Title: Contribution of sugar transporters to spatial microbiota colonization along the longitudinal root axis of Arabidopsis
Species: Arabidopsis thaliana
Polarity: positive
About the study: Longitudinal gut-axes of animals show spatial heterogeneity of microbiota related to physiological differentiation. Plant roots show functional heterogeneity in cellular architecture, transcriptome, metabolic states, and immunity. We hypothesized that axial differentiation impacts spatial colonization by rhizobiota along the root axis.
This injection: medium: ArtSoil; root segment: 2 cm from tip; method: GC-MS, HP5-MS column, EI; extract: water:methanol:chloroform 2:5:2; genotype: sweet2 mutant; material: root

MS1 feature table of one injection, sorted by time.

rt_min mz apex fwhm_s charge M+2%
8.66 65.0 1.0e3 3 - -
8.66 186.9 9.6e2 2 - -
8.67 111.0 1.8e3 3 - -
8.67 264.9 1.0e3 2 - -
8.67 280.1 1.1e3 2 - -
8.68 331.0 9.8e2 11 - -
8.70 224.0 4.0e3 2 - -
8.70 254.1 3.7e3 2 - -
8.70 82.0 1.9e3 4 - -
8.70 238.0 3.1e3 2 - -
8.70 175.0 2.6e3 2 - -
8.70 217.0 1.2e3 1 - -
8.70 247.0 1.0e3 1 - -
8.70 110.0 4.3e3 7 - -
8.71 146.1 7.1e3 2 - -
8.71 144.0 2.1e3 2 - -
8.73 71.1 5.7e3 2 - -
8.73 157.0 1.4e3 2 - -
8.73 129.0 8.4e3 2 - -
8.73 101.0 8.2e3 1 - -
8.73 85.1 4.5e3 2 - -
8.73 116.0 4.2e3 2 - -
8.73 99.0 2.2e3 4 - -
8.73 113.0 2.0e3 2 - -
8.73 172.0 2.0e3 3 - -
8.73 145.0 1.4e3 2 - -
8.73 142.0 1.4e3 2 - -
8.73 156.0 1.3e3 2 - -
8.75 143.0 2.7e3 2 - -
8.75 136.9 1.2e3 2 - -
8.75 162.9 1.4e3 2 - -
8.76 181.0 3.5e3 2 - -
8.76 155.0 2.6e3 2 - -
8.77 228.0 1.5e3 1 - -
8.77 83.0 2.7e3 2 - -
8.77 195.0 1.2e3 2 - -
8.78 68.0 3.0e3 2 - -
8.78 280.0 9.8e2 2 - -
8.78 211.1 4.3e3 1 1 -
8.78 236.0 1.8e3 2 1 17
8.78 252.0 1.4e3 2 - -
8.78 265.0 1.4e3 2 - -
8.79 71.1 5.6e3 2 - -
8.79 224.0 1.2e3 2 - -
8.79 111.0 1.1e3 4 - -
8.79 185.0 1.5e3 2 - -
8.79 85.0 3.3e3 3 - -
8.79 152.9 1.5e3 2 - -
8.80 341.0 3.7e3 2 1 28
8.80 429.1 1.9e3 2 1 29
8.81 231.0 4.6e3 2 1 11
8.83 180.0 6.2e3 2 1 6
8.83 136.0 3.6e3 2 - -
8.83 106.0 3.2e3 2 - -
8.85 116.0 1.5e3 2 - -
8.85 173.0 2.2e3 2 1 -
8.86 129.0 2.7e3 2 - -
8.86 218.1 2.8e3 2 - -
8.86 66.9 1.2e3 1 - -
8.86 177.0 1.0e3 2 - -
8.87 146.1 2.5e3 2 - -
8.87 219.0 1.5e3 2 - -
8.87 100.0 3.3e3 2 - -
8.89 183.0 1.0e3 2 - -
8.91 142.1 5.0e3 1 - -
8.92 341.0 3.4e3 2 1 25
8.92 429.1 1.9e3 2 1 26
8.93 156.1 3.1e3 1 - -
8.93 146.1 1.8e3 2 - -
8.93 160.0 1.4e3 1 - -
8.93 154.0 9.8e2 2 - -
8.93 84.1 1.8e3 2 - -
8.94 85.1 3.3e3 2 - -
8.94 114.0 1.1e3 2 - -
8.96 244.9 1.1e3 2 - -
8.96 225.0 1.5e3 1 - -
9.00 203.0 1.6e3 2 - -
9.00 201.0 1.4e3 2 - -
9.00 142.9 1.2e3 5 - -
9.00 118.0 3.2e3 2 - -
9.00 212.0 1.5e3 1 - -
9.00 99.0 1.3e3 1 - -
9.00 185.0 1.2e3 2 - -
9.00 256.0 7.5e3 1 1 -
9.00 162.0 6.1e3 1 - -
9.00 132.0 4.0e3 2 - -
9.00 68.0 3.0e3 1 - -
9.00 145.1 2.3e3 2 - -
9.00 84.0 1.8e3 3 - -
9.00 163.0 1.5e3 1 - -
9.00 181.9 1.1e3 1 - -
9.01 199.0 2.1e3 3 - -
9.01 146.0 2.0e3 2 - -
9.02 100.0 2.8e3 2 - -
9.02 276.1 1.9e3 1 - -
9.02 248.1 5.6e3 2 - -
9.02 86.0 3.7e3 2 - -
9.02 250.0 9.8e2 1 - -
9.03 249.0 2.3e3 2 - -
9.03 129.0 3.6e3 2 - -
